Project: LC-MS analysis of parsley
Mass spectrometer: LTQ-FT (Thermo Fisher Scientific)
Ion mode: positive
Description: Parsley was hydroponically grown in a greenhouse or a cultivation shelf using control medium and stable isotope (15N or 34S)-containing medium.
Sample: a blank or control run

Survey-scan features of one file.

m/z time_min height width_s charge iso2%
540.4475 101.07 1.7e4 72 1 -
352.3211 101.10 3.9e4 20 1 -
690.4430 101.10 2.0e4 44 1 -
531.3872 101.13 2.9e4 16 - -
682.6174 101.17 3.0e4 18 1 -
653.5357 101.17 1.8e4 130 - -
552.9123 101.20 4.6e4 20 - -
592.5490 101.20 3.1e4 12 1 -
789.8629 101.20 2.5e4 20 - -
394.9408 101.20 1.8e4 18 - -
377.3262 101.20 1.6e4 30 - -
368.6126 101.20 1.6e4 32 - -
1382.1830 101.23 2.4e4 52 - -
283.1750 101.23 2.2e4 10 - -
394.9241 101.23 1.7e4 16 - -
487.3608 101.27 3.4e4 20 - -
496.4209 101.27 3.0e4 16 - -
1105.7580 101.27 2.2e4 60 - -
460.7509 101.27 1.7e4 14 - -
450.3213 101.33 4.4e4 8 1 -
953.8598 101.33 2.6e4 149 - -
253.0858 101.33 2.1e4 12 - -
283.1752 101.33 1.8e4 8 - -
952.8448 101.37 2.6e4 201 - -
422.2899 101.37 2.2e4 14 - -
427.2458 101.37 1.8e4 10 - -
640.5608 101.40 2.5e4 132 - -
405.2636 101.40 1.9e4 12 - -
327.2713 101.44 2.5e4 14 - -
674.4839 101.44 2.1e4 300 - -
560.7586 101.44 1.6e4 302 - -
460.7422 101.44 1.6e4 12 - -
614.3143 101.47 5.3e4 20 - -
552.8833 101.47 4.5e4 8 - -
691.0998 101.47 4.4e4 12 - -
502.6227 101.47 3.1e4 20 - -
394.9233 101.47 2.0e4 10 - -
328.2845 101.47 1.8e4 16 - -
528.2450 101.50 2.0e4 12 - -
253.0859 101.54 2.4e4 12 - -
614.3540 101.57 4.4e4 16 - -
552.9200 101.57 4.1e4 12 - -
789.8772 101.57 2.2e4 6 - -
336.3261 101.60 1.5e5 16 1 -
528.2451 101.63 1.6e4 20 - -
789.8395 101.67 2.6e4 22 - -
460.7470 101.67 1.6e4 26 - -
552.8937 101.70 4.4e4 16 - -
502.6324 101.70 2.9e4 28 - -
696.4762 101.73 2.1e4 26 - -
368.5980 101.73 1.6e4 32 - -
750.2051 101.77 4.6e4 302 - -
253.0860 101.80 2.5e4 18 - -
790.5897 101.80 1.6e4 51 1 -
762.3494 101.84 9.2e4 10 1 15
482.4054 101.84 7.2e4 32 1 -
510.4368 101.84 6.8e4 20 1 -
552.9034 101.84 4.5e4 18 - -
767.3048 101.84 2.0e4 8 - -
790.3810 101.84 1.9e4 10 1 -
283.1752 101.87 1.7e4 16 - -
520.7156 101.91 1.8e4 302 - -
253.0859 101.94 2.7e4 18 - -
466.4106 101.97 3.8e4 22 1 -
614.3491 102.01 4.7e4 16 - -
552.9155 102.01 3.9e4 20 - -
691.1397 102.01 3.7e4 20 - -
565.3711 102.01 3.5e4 128 - -
438.3791 102.01 3.4e4 18 1 -
443.3345 102.01 3.2e4 20 - -
892.6579 102.01 2.2e4 43 1 -
614.3120 102.11 5.5e4 8 - -
691.1067 102.11 4.3e4 12 - -
670.5807 102.11 3.8e4 27 1 -
789.8318 102.11 2.5e4 8 - -
1105.7458 102.11 2.2e4 6 - -
394.9208 102.11 1.8e4 6 - -
614.3209 102.14 5.2e4 10 - -
450.3213 102.14 2.6e4 17 1 -
691.0937 102.14 2.3e4 8 - -
1286.1704 102.18 4.5e4 125 1 -
847.0685 102.18 2.6e4 302 - -
849.6356 102.18 2.0e4 41 - -
614.3349 102.21 6.1e4 10 - -
394.9354 102.21 2.7e4 12 - -
954.8605 102.21 2.4e4 102 - -
714.5161 102.24 9.9e4 13 1 -
552.9198 102.24 4.5e4 10 - -
502.6556 102.24 2.7e4 10 - -
839.1635 102.24 2.4e4 302 - -
680.4812 102.24 2.2e4 62 - -
282.2791 102.24 2.0e4 37 - -
614.3527 102.28 5.1e4 11 - -
691.1446 102.28 4.2e4 15 - -
1105.8069 102.28 2.4e4 10 - -
479.8507 102.28 2.0e4 302 - -
679.4783 102.28 1.8e4 10 - -
518.0904 102.31 2.0e4 302 - -
668.6107 102.31 1.6e4 88 - -
643.5882 102.35 6.9e4 172 - -
614.3422 102.35 3.5e4 19 - -
560.3218 102.39 3.8e4 302 - -
253.0859 102.39 2.1e4 33 - -
644.5919 102.46 3.5e4 137 - -
702.5519 102.49 3.2e4 29 1 -
502.6195 102.49 2.9e4 6 - -
1288.1746 102.49 2.5e4 90 1 -
590.3903 102.49 2.0e4 56 - -
614.3211 102.52 6.5e4 20 - -
552.8909 102.52 5.8e4 20 - -
502.6288 102.52 4.1e4 16 - -
1124.1140 102.52 3.6e4 300 - -
542.2607 102.52 3.0e4 31 1 -
394.9221 102.52 2.6e4 27 - -
425.3021 102.52 2.2e4 22 - -
460.7459 102.52 2.1e4 18 - -
671.9637 102.52 1.9e4 300 - -
483.0729 102.52 1.8e4 302 - -
691.1061 102.56 5.5e4 27 - -
789.8334 102.56 3.1e4 16 - -
921.4644 102.56 2.3e4 25 - -
1105.7503 102.56 2.2e4 16 - -
604.4061 102.56 2.2e4 31 - -
368.5946 102.56 1.9e4 20 - -
552.9160 102.59 4.8e4 14 - -
519.5873 102.59 2.2e4 302 - -
1343.8780 102.59 2.1e4 141 - -
1353.9991 102.59 2.0e4 186 - -
480.4916 102.59 1.9e4 302 - -
614.7410 102.62 4.5e4 302 - -
730.5683 102.62 3.9e4 29 1 -
1348.9184 102.62 2.2e4 129 - -
374.3030 102.62 2.1e4 14 - -
555.1748 102.62 1.7e4 14 - -
352.3212 102.66 1.1e5 16 1 -
667.6074 102.66 6.9e4 155 - -
554.1764 102.66 5.8e4 14 1 28
371.1015 102.66 4.5e4 14 1 -
639.5569 102.66 2.8e4 29 - -
664.6064 102.66 2.7e4 20 1 -
841.1259 102.66 1.8e4 300 - -
335.2946 102.69 2.4e4 12 - -
519.1392 102.69 2.4e4 16 - -
1125.8733 102.72 2.8e4 300 - -
789.8216 102.72 2.6e4 23 - -
666.6040 102.76 1.7e5 187 - -
502.6380 102.76 3.5e4 23 - -
563.8352 102.76 2.6e4 302 - -
615.7934 102.76 2.1e4 300 - -
607.3911 102.76 1.7e4 12 - -
614.3303 102.79 6.1e4 35 - -
747.0886 102.79 3.5e4 302 - -
618.4218 102.79 3.2e4 41 - -
653.5723 102.79 2.2e4 83 - -
460.7516 102.79 1.8e4 35 - -
425.3085 102.79 1.8e4 66 - -
253.0859 102.79 1.7e4 19 - -
751.7730 102.83 1.7e4 302 - -
848.6325 102.90 4.4e4 25 1 -
614.3412 102.93 5.9e4 15 - -
691.1308 102.93 4.9e4 8 - -
624.4181 102.93 2.2e4 35 - -
271.1880 102.93 1.6e4 27 - -
652.4496 102.97 2.8e4 33 - -
1382.1757 102.97 2.6e4 17 - -
607.3918 102.97 2.0e4 27 - -
614.3099 103.00 5.9e4 10 - -
552.8809 103.00 5.6e4 12 - -
670.5811 103.00 5.3e4 12 1 -
691.0956 103.00 5.1e4 12 - -
502.6200 103.00 3.9e4 12 - -
394.9172 103.00 2.5e4 21 - -
425.2965 103.00 2.0e4 12 - -
804.6053 103.04 3.6e4 66 1 -
789.8363 103.04 3.2e4 19 - -
502.6349 103.04 3.1e4 29 - -
673.2214 103.04 3.0e4 302 - -
1105.7537 103.04 2.4e4 19 - -
368.6007 103.04 2.0e4 106 - -
584.4735 103.04 1.8e4 25 1 -
686.5569 103.04 1.6e4 27 - -
460.7405 103.07 1.7e4 12 - -
691.1096 103.14 4.9e4 8 - -
610.5668 103.14 2.7e4 302 - -
394.9262 103.14 2.2e4 29 - -
368.5975 103.14 1.8e4 27 - -
921.4699 103.14 1.7e4 21 - -
702.5523 103.17 2.4e4 19 1 -
708.5125 103.21 1.9e4 76 1 -
540.4474 103.24 3.1e4 21 1 -
614.3532 103.24 2.7e4 16 - -
691.1471 103.24 1.7e4 21 - -
1382.2077 103.28 2.6e4 19 - -
936.6851 103.28 2.1e4 12 1 -
552.9074 103.31 5.2e4 21 - -
502.6444 103.31 3.5e4 27 - -
496.4211 103.31 3.3e4 21 1 -
524.4525 103.31 2.4e4 27 - -
368.6064 103.31 1.8e4 31 - -
271.1879 103.31 1.7e4 27 - -
